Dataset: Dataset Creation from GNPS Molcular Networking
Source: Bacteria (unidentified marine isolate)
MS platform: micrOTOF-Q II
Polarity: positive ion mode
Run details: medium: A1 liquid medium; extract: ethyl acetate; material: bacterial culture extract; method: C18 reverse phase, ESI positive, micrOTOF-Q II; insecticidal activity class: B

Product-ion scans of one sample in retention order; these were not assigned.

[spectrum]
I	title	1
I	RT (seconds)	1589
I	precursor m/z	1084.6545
#m/z (Th) | Abund %
1084.6599 | 100
105.0698 | 74
329.1826 | 13
343.1328 | 11
269.1381 | 11
103.0500 | 11
330.1875 | 9
328.1719 | 7
353.1858 | 7
270.0359 | 6
346.0533 | 6
637.2203 | 6
133.0817 | 6
313.1790 | 6

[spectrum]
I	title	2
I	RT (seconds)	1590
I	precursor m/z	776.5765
#m/z (Th) | Abund %
776.5710 | 100
759.5436 | 24
760.5493 | 12
761.5491 | 4
309.1882 | 3
301.2708 | 2
591.3573 | 2
353.2072 | 2
117.0872 | 2
397.2515 | 1
441.2752 | 1
133.0865 | 1
763.5004 | 1
715.5115 | 1

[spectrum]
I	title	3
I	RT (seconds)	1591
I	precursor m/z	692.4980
#m/z (Th) | Abund %
692.4906 | 100
675.4657 | 25
676.4684 | 13
551.5018 | 6
305.2456 | 5
335.2584 | 3
657.4640 | 3
552.5017 | 3
291.2348 | 2
677.4797 | 2
133.0870 | 2
121.0640 | 2
309.1806 | 2
535.3046 | 2

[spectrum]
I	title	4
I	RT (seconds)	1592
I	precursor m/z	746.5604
#m/z (Th) | Abund %
746.5585 | 100
729.5290 | 23
730.5383 | 14
423.3001 | 4
547.3481 | 3
133.0792 | 3
728.5357 | 3
744.5284 | 3
103.0403 | 2
271.2672 | 2
315.2859 | 2
439.2862 | 2
731.2570 | 2
731.5566 | 2

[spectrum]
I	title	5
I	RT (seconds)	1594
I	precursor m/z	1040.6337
#m/z (Th) | Abund %
1040.6243 | 100
105.0692 | 48
329.1997 | 11
373.2175 | 9
133.0900 | 7
330.1903 | 6
106.0893 | 5
1023.6042 | 4
327.1750 | 4
740.5171 | 4
121.0583 | 3
129.0630 | 3
662.6329 | 3
338.3159 | 3

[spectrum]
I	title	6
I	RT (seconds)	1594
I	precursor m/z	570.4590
#m/z (Th) | Abund %
553.4307 | 100
371.2254 | 33
554.4338 | 33
372.2256 | 15
270.0298 | 12
105.0634 | 11
133.0801 | 11
315.2892 | 11
551.4852 | 11
327.2002 | 9
373.2225 | 9
272.0188 | 7
316.2888 | 6
568.3957 | 6

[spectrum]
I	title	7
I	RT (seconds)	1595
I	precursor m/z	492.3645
#m/z (Th) | Abund %
130.0381 | 100
133.0843 | 86
357.1428 | 46
487.3140 | 43
105.0714 | 43
419.2101 | 43
309.1855 | 41
442.2752 | 35
490.3397 | 34
200.0168 | 29
385.2522 | 28
159.1786 | 26
459.3014 | 26
349.2646 | 25

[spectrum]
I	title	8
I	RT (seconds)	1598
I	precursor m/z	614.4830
#m/z (Th) | Abund %
297.0761 | 100
298.0808 | 24
597.4545 | 16
614.4839 | 15
598.4554 | 8
597.2826 | 7
598.2905 | 5
415.2549 | 5
279.0649 | 4

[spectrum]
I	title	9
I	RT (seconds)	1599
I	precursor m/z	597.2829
#m/z (Th) | Abund %
297.0767 | 100
415.2536 | 25
298.0767 | 17
133.0788 | 14
279.0569 | 10
95.0738 | 9
299.0782 | 8
597.2818 | 8
595.5278 | 8
435.3545 | 7
317.2639 | 7
128.0728 | 7
312.3296 | 7
383.3407 | 7

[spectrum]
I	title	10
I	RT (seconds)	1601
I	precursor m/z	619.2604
#m/z (Th) | Abund %
619.2610 | 100
298.0874 | 10
320.0529 | 5
319.0540 | 4
308.2702 | 4
617.5255 | 4
274.1702 | 3
313.2309 | 3
124.0700 | 3
141.0234 | 3
95.0824 | 3
599.4600 | 3
299.1070 | 3
450.3928 | 3

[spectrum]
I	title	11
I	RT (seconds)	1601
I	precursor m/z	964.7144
#m/z (Th) | Abund %
948.6977 | 100
349.3257 | 63
369.0777 | 59
555.9302 | 59
767.4639 | 58
518.1425 | 57
588.2596 | 56
593.1302 | 56
135.1029 | 54
289.2182 | 54
644.3082 | 53
117.0909 | 52
517.1900 | 52
429.3612 | 51

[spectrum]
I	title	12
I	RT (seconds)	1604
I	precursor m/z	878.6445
#m/z (Th) | Abund %
864.6368 | 100
863.6095 | 63
360.0941 | 45
633.4234 | 38
277.0136 | 36
627.3242 | 36
270.0396 | 35
97.1012 | 34
367.2817 | 34
502.1022 | 34
321.2415 | 33
412.1956 | 33
439.3369 | 32
500.3832 | 32
